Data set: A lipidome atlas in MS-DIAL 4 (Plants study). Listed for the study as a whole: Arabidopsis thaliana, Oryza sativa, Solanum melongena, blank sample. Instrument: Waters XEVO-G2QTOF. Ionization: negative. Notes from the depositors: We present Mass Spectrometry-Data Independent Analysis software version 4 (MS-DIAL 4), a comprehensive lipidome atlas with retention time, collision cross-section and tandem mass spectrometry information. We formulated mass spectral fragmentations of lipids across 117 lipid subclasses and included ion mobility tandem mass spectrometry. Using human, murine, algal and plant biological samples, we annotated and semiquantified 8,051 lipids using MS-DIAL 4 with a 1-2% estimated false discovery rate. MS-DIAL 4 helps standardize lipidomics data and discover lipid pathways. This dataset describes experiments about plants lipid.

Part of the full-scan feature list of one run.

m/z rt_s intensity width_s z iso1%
303.944 3 4.2e2 1 - -
313.968 3 4.0e2 2 - -
144.882 4 3.8e2 3 - -
197.811 4 3.7e2 2 - -
249.974 4 2.5e2 2 - -
146.937 4 4.6e2 3 - -
135.902 4 2.5e2 2 - -
207.837 4 3.3e2 4 - -
339.918 4 2.9e2 2 - -
261.894 5 4.1e2 2 - -
263.889 5 3.9e2 2 - -
145.929 5 2.8e2 3 - -
127.870 5 3.6e2 5 - -
305.936 5 3.6e2 2 - -
106.040 5 2.4e2 3 - -
259.817 5 2.5e2 4 - -
210.951 6 6.6e2 3 - -
161.850 6 3.4e2 2 - -
136.051 6 2.6e2 3 - -
163.847 6 2.4e2 3 - -
313.971 6 4.3e2 3 - -
263.893 7 3.2e2 3 - -
167.877 7 2.7e2 2 - -
144.925 7 6.4e2 3 - -
217.863 7 4.1e2 6 - -
162.838 8 3.3e2 2 - -
303.936 8 3.0e2 3 - -
182.836 8 2.6e2 5 - -
210.948 8 4.6e2 4 - -
189.859 9 5.1e2 2 - -
145.929 9 3.2e2 4 - -
229.874 9 4.1e2 4 - -
187.862 9 3.9e2 2 - -
144.879 9 2.6e2 4 - -
197.809 10 3.2e2 3 - -
180.973 10 3.1e2 3 - -
160.842 10 2.9e2 3 - -
144.884 10 2.7e2 9 - -
127.870 10 3.4e2 3 - -
101.940 10 3.0e2 2 - -
127.052 10 3.0e2 4 - -
261.892 10 3.8e2 1 - -
257.820 10 6.0e2 8 - -
341.050 10 5.4e2 4 - -
313.973 11 3.6e2 2 - -
225.901 11 3.5e2 2 - -
144.926 11 3.9e2 4 - -
297.871 11 2.7e2 3 - -
399.926 12 2.8e2 3 - -
187.860 12 5.4e2 2 - -
315.840 12 3.9e2 2 - -
148.050 12 3.8e2 2 - -
261.886 12 2.5e2 2 - -
322.715 12 4.6e2 9 - -
162.841 12 3.6e2 2 - -
339.916 12 2.4e2 4 - -
142.882 12 3.8e2 1 - -
263.893 12 3.2e2 1 - -
206.974 13 6.7e2 4 - -
129.935 13 3.1e2 2 - -
207.838 13 3.8e2 4 - -
229.878 13 3.1e2 2 - -
106.043 13 3.5e2 3 - -
144.924 14 5.8e2 12 - -
192.959 14 3.8e2 2 - -
159.981 14 3.7e2 9 - -
114.987 14 5.5e2 4 - -
739.210 14 5.6e2 5 - -
734.294 14 4.0e2 7 - -
175.968 15 3.8e2 3 - -
129.977 15 2.7e2 4 - -
445.079 17 6.3e2 7 - -
188.972 17 4.1e2 4 - -
130.965 17 3.0e2 5 - -
303.050 19 6.2e2 6 - -
672.142 19 4.7e2 6 - -
163.044 19 4.6e2 6 - -
220.051 19 3.8e2 7 - -
136.050 19 2.5e2 8 - -
737.127 20 5.1e2 7 - -
225.114 20 4.2e2 8 - -
144.046 20 2.8e2 3 - -
695.188 21 6.7e2 4 - -
607.074 21 5.1e2 2 - -
485.068 21 4.2e2 2 - -
413.940 21 2.8e2 2 - -
121.032 21 2.7e2 6 - -
573.957 21 2.7e2 2 - -
629.263 22 5.2e2 8 - -
662.293 22 4.4e2 4 - -
142.882 22 2.4e2 2 - -
322.715 22 4.5e2 2 - -
571.959 23 3.4e2 4 - -
257.824 23 3.7e2 2 - -
241.888 23 3.7e2 2 - -
219.849 23 6.0e2 2 - -
255.824 23 4.6e2 3 - -
169.042 24 2.5e2 2 - -
148.051 24 2.3e2 4 - -
231.933 24 4.5e2 5 - -
146.940 24 6.3e2 3 - -
134.867 24 3.9e2 2 - -
132.868 24 3.4e2 3 - -
322.718 24 3.0e2 3 - -
187.943 25 2.6e2 1 - -
182.919 25 7.0e2 1 - -
341.053 25 4.7e2 3 - -
102.949 25 4.3e2 2 - -
190.927 25 4.0e2 2 - -
239.904 25 3.1e2 3 - -
190.931 25 4.3e2 2 - -
229.875 25 3.9e2 5 - -
174.954 25 2.5e2 3 - -
256.957 26 5.0e2 6 - -
137.008 26 2.6e2 5 - -
187.863 26 3.7e2 4 - -
241.885 26 3.2e2 2 - -
144.880 26 4.1e2 3 - -
320.717 26 3.9e2 2 - -
162.837 26 2.8e2 2 - -
339.077 26 3.1e2 2 - -
160.843 27 3.3e2 4 - -
189.858 27 2.6e2 5 - -
101.939 27 3.2e2 3 - -
249.979 27 3.1e2 4 - -
123.057 27 3.0e2 2 - -
303.941 27 3.3e2 4 - -
145.930 27 3.2e2 2 - -
106.042 27 2.6e2 2 - -
320.712 27 2.5e2 6 - -
318.718 27 2.4e2 1 - -
124.056 28 2.9e2 2 - -
279.856 28 2.5e2 3 - -
207.839 28 4.8e2 1 - -
577.151 28 2.6e2 3 - -
117.021 29 3.2e2 3 - -
101.932 29 2.8e2 2 - -
136.052 29 2.7e2 2 - -
187.943 29 2.7e2 3 - -
129.938 29 3.1e2 3 - -
226.999 29 2.7e2 2 - -
110.036 30 2.8e2 2 - -
322.717 30 5.0e2 2 - -
215.869 30 3.2e2 5 - -
145.928 31 2.8e2 1 - -
197.809 31 3.7e2 5 - -
207.836 31 3.1e2 2 - -
297.872 31 2.6e2 1 - -
447.091 31 6.4e2 4 - -
101.934 32 4.3e2 2 - -
199.806 32 2.7e2 1 - -
116.929 32 2.3e2 2 - -
320.718 32 3.8e2 6 - -
341.049 33 3.0e2 3 - -
303.942 33 2.4e2 1 - -
263.896 33 2.6e2 2 - -
124.051 33 2.4e2 2 - -
187.860 33 3.6e2 2 - -
106.043 33 2.9e2 1 - -
129.938 33 4.9e2 2 - -
259.817 33 3.2e2 8 - -
195.814 34 2.8e2 2 - -
305.931 34 2.4e2 2 - -
146.941 34 3.7e2 3 - -
256.959 35 4.0e2 4 - -
256.955 35 4.3e2 4 - -
145.932 35 3.3e2 2 - -
101.941 35 2.4e2 5 - -
261.895 35 3.6e2 2 - -
142.885 35 2.4e2 1 - -
123.056 36 3.2e2 4 - -
263.887 36 2.8e2 3 - -
303.937 36 2.7e2 4 - -
195.811 36 2.5e2 5 - -
101.936 36 3.8e2 2 - -
124.052 36 2.8e2 2 - -
239.906 36 2.4e2 2 - -
297.870 36 3.4e2 4 - -
205.842 36 3.3e2 3 - -
322.722 37 3.2e2 2 - -
160.839 37 3.2e2 3 - -
256.951 37 5.5e2 2 - -
182.951 37 2.4e2 2 - -
197.813 38 4.3e2 2 - -
129.938 38 4.1e2 2 - -
401.923 38 2.8e2 2 - -
130.037 38 3.0e2 2 - -
229.871 39 4.0e2 2 - -
320.719 39 3.8e2 6 - -
231.934 39 3.7e2 2 - -
399.933 39 3.3e2 4 - -
195.814 39 3.0e2 1 - -
322.715 39 4.0e2 4 - -
145.927 39 3.3e2 4 - -
299.868 39 2.9e2 9 - -
210.949 40 5.0e2 4 - -
341.049 40 3.0e2 5 - -
197.807 40 2.8e2 5 - -
135.901 40 2.3e2 2 - -
146.965 41 2.8e2 4 - -
